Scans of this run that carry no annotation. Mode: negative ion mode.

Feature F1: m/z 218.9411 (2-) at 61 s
129.867 100
174.989 89
160.842 83
215.787 82
201.835 79
198.982 42
127.869 37
215.762 36
201.880 34
202.888 31
170.987 28
184.876 26
128.870 24
161.857 24

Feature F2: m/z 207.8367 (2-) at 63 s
127.870 100
125.872 52
162.839 42
163.846 38
159.860 26
157.863 15
207.838 5
163.986 3
162.982 2
118.992 2
219.080 1
119.996 1
103.919 1

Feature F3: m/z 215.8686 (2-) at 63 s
125.872 100
157.863 27
126.880 8
170.870 3
122.893 2
215.869 1
123.901 1
61.987 1

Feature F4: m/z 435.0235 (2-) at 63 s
435.023 100
219.007 3
327.006 3
415.013 2
347.012 2
60.563 1
374.993 1
233.008 1
367.024 1
68.533 1
208.592 1
412.634 1
104.498 1
265.481 1

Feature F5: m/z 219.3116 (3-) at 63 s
129.867 100
160.842 77
201.835 72
174.989 39
217.037 30
161.856 24
201.879 19
127.869 19

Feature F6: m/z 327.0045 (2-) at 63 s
327.006 100
307.002 24
217.021 17
286.993 10
60.643 4
278.984 3
65.087 2
292.186 2
246.669 2
94.589 2
121.944 2
65.013 2
137.546 2
183.704 2

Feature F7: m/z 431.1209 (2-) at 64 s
231.075 100
199.038 62
173.058 45
431.115 18
411.005 11
60.913 8
60.916 7
143.050 6
162.839 6
171.057 6
160.841 6
442.054 5
390.994 5
231.011 5

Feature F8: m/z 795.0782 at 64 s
795.077 100
60.911 73
702.582 51
702.416 49
60.914 40
574.955 36
345.977 36

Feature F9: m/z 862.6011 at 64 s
702.647 100
60.912 95
213.013 75
450.849 49
299.952 49
253.240 45
65.025 43

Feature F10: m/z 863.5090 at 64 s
215.272 100
215.246 42
213.014 22
486.226 13
216.189 11
162.173 11
623.781 11
656.152 10
664.829 10
126.053 10

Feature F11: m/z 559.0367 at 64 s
559.036 100
215.252 31
433.817 2
215.273 2
201.832 2
390.908 2
59.010 2
74.024 2

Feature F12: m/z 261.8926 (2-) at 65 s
223.840 100
219.845 39
219.343 25
225.836 24
261.893 23
246.870 16
228.902 13
160.842 10
242.919 9
180.812 7
60.553 7
225.962 6
76.620 6
82.340 6

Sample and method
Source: Danio rerio
Acquired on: Thermo Q Exactive HF-X Orbitrap
Material: muscle
Time: 4 weeks
Method: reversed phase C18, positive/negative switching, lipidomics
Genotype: wild type
This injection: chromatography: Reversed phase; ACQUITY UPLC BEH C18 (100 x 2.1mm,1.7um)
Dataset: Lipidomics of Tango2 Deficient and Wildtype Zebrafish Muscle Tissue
